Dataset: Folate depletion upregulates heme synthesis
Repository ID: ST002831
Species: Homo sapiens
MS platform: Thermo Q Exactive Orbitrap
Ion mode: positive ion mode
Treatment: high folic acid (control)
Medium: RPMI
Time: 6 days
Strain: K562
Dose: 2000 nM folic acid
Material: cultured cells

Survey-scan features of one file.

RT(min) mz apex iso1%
3.37 360.129 1.0e6 -
3.37 189.040 9.1e5 -
3.37 457.134 8.2e5 -
3.37 221.077 7.9e5 -
3.37 364.105 6.7e5 -
3.37 143.034 6.7e5 -
3.37 516.099 6.6e5 -
3.37 266.114 6.5e5 -
3.37 340.124 5.8e5 -
3.37 271.064 5.2e5 -
3.37 429.102 5.1e5 -
3.37 204.051 4.3e5 -
3.37 463.157 4.2e5 -
3.37 391.139 4.0e5 -
3.37 322.131 3.3e5 -
3.37 177.057 3.3e5 -
3.37 404.119 3.0e5 -
3.37 236.077 2.5e5 -
3.37 251.124 2.5e5 -
3.37 364.087 1.8e5 -
3.37 145.050 1.6e5 -
3.40 173.042 1.5e6 -
3.40 484.164 1.4e6 -
3.40 512.196 9.9e5 -
3.40 283.044 9.4e5 -
3.40 564.120 9.0e5 -
3.40 290.093 7.7e5 -
3.40 294.099 7.4e5 -
3.40 249.078 6.8e5 -
3.40 277.016 5.0e5 -
3.40 219.098 5.0e5 -
3.40 380.119 4.5e5 -
3.40 464.158 3.7e5 -
3.40 511.200 3.6e5 -
3.40 419.130 3.0e5 -
3.40 328.103 2.7e5 -
3.40 159.046 1.7e5 -
3.44 200.056 1.4e6 -
3.44 382.188 1.2e6 -
3.44 267.050 1.1e6 -
3.44 245.077 8.7e5 -
3.44 418.098 7.8e5 -
3.44 483.169 7.3e5 -
3.44 500.174 7.3e5 -
3.44 105.055 7.0e5 -
3.44 231.067 5.2e5 -
3.44 171.040 5.1e5 -
3.44 435.054 4.9e5 -
3.44 255.034 4.4e5 -
3.44 339.060 3.5e5 -
3.44 345.080 3.1e5 -
3.44 119.061 3.1e5 -
3.44 282.118 2.8e5 -
3.44 355.114 2.7e5 -
3.44 246.117 2.1e5 -
3.44 208.061 2.0e5 -
3.48 190.071 1.7e6 -
3.48 148.061 1.6e6 -
3.48 119.034 1.5e6 -
3.48 501.170 1.5e6 23
3.48 225.048 1.1e6 -
3.48 253.140 1.0e6 -
3.48 364.117 9.2e5 -
3.48 411.178 8.6e5 -
3.48 377.163 5.6e5 -
3.48 220.093 5.1e5 -
3.48 273.061 4.9e5 -
3.48 176.092 4.7e5 -
3.48 173.038 4.1e5 -
3.48 219.050 4.1e5 -
3.48 387.151 4.0e5 -
3.48 166.098 3.9e5 -
3.48 381.087 3.0e5 -
3.48 358.077 2.8e5 -
3.48 434.058 2.8e5 -
3.48 239.055 2.8e5 -
3.48 382.098 2.3e5 -
3.48 406.098 2.0e5 -
3.51 185.026 7.5e5 -
3.51 192.082 5.5e5 -
3.51 259.043 5.2e5 -
3.51 399.145 4.1e5 -
3.51 138.019 3.9e5 -
3.51 132.066 3.1e5 -
3.55 192.029 9.1e5 -
3.55 377.146 5.5e5 -
3.55 315.130 4.9e5 -
3.55 100.039 4.6e5 -
3.55 182.009 4.3e5 -
3.55 185.077 3.8e5 -
3.55 269.113 3.6e5 -
3.55 747.575 3.0e5 -
3.55 201.040 2.9e5 -
3.55 357.093 2.7e5 -
3.55 205.071 2.4e5 -
3.58 126.055 1.2e6 -
3.58 290.087 1.0e6 -
3.58 113.084 6.9e5 -
3.58 232.155 6.4e5 -
3.58 185.024 4.3e5 -
3.58 170.093 4.0e5 -
3.58 370.098 3.9e5 -
3.58 298.150 3.7e5 -
3.58 199.181 3.6e5 -
3.58 134.060 3.2e5 -
3.58 720.589 2.4e5 -
3.62 305.142 9.2e5 -
3.62 109.076 7.6e5 -
3.62 287.057 7.1e5 -
3.62 289.055 6.1e5 -
3.62 216.020 4.8e5 -
3.62 265.130 3.7e5 -
3.62 82.053 3.2e5 -
3.62 718.539 2.5e5 -
3.62 211.089 2.3e5 -
3.62 177.128 2.3e5 -
3.62 304.146 2.1e5 -
3.62 353.117 2.0e5 -
3.65 113.103 1.6e6 -
3.65 113.039 1.3e6 -
3.65 113.079 1.0e6 -
3.65 113.062 9.2e5 -
3.65 185.103 9.1e5 -
3.65 113.078 7.4e5 -
3.65 113.058 6.4e5 -
3.65 419.316 6.0e5 -
3.65 347.061 5.3e5 -
3.65 250.119 3.3e5 -
3.65 810.599 3.0e5 -
3.65 237.196 2.8e5 -
3.65 327.119 2.6e5 -
3.65 297.108 1.6e5 -
3.69 168.029 1.5e6 -
3.69 211.072 8.1e5 -
3.69 124.087 7.7e5 -
3.69 156.077 5.4e5 -
3.69 392.119 5.1e5 -
3.69 268.129 4.6e5 -
3.69 440.141 3.6e5 -
3.69 157.078 3.3e5 -
3.69 386.093 3.2e5 -
3.69 232.129 2.5e5 -
3.69 299.096 1.9e5 -
3.69 169.069 1.9e5 -
3.69 152.082 1.4e5 -
3.73 136.003 1.5e6 -
3.73 241.082 1.0e6 -
3.73 154.014 5.8e5 -
3.73 188.019 3.9e5 -
3.73 113.059 3.5e5 -
3.73 243.061 2.7e5 -
3.73 783.572 2.4e5 -
3.73 263.096 2.3e5 -
3.73 380.083 2.2e5 -
3.73 324.093 2.2e5 -
3.76 168.066 1.7e6 -
3.76 283.093 1.5e6 -
3.76 99.055 1.1e6 -
3.76 150.055 8.7e5 -
3.76 255.098 6.2e5 -
3.76 220.045 5.7e5 -
3.76 228.062 5.0e5 -
3.76 230.248 4.9e5 -
3.76 198.040 4.3e5 -
3.76 186.040 4.3e5 -
3.76 234.134 3.9e5 -
3.76 223.072 3.2e5 -
3.76 412.109 3.1e5 -
3.76 81.045 2.9e5 -
3.76 446.130 2.4e5 -
3.76 405.064 2.3e5 -
3.76 193.073 2.2e5 -
3.76 333.130 1.8e5 -
3.76 219.060 1.6e5 -
3.76 286.140 1.6e5 -
3.76 277.103 1.6e5 -
3.76 193.060 1.6e5 -
3.80 170.045 1.5e6 -
3.80 150.113 5.8e5 -
3.80 144.085 5.6e5 -
3.80 107.061 5.6e5 -
3.80 303.082 4.9e5 -
3.80 257.113 4.7e5 -
3.80 329.115 4.6e5 -
3.80 194.045 4.5e5 -
3.80 230.988 2.9e5 -
3.80 308.134 2.9e5 -
3.80 284.077 2.8e5 -
3.80 337.113 2.6e5 -
3.80 244.045 2.5e5 -
3.80 129.066 2.3e5 -
3.80 315.119 1.9e5 -
3.80 303.119 1.9e5 -
3.80 173.056 1.8e5 -
3.80 200.165 1.8e5 -
3.80 735.574 1.8e5 -
3.80 248.113 1.8e5 -
3.80 360.093 1.7e5 -
3.83 400.109 1.3e6 13
3.83 145.061 5.2e5 -
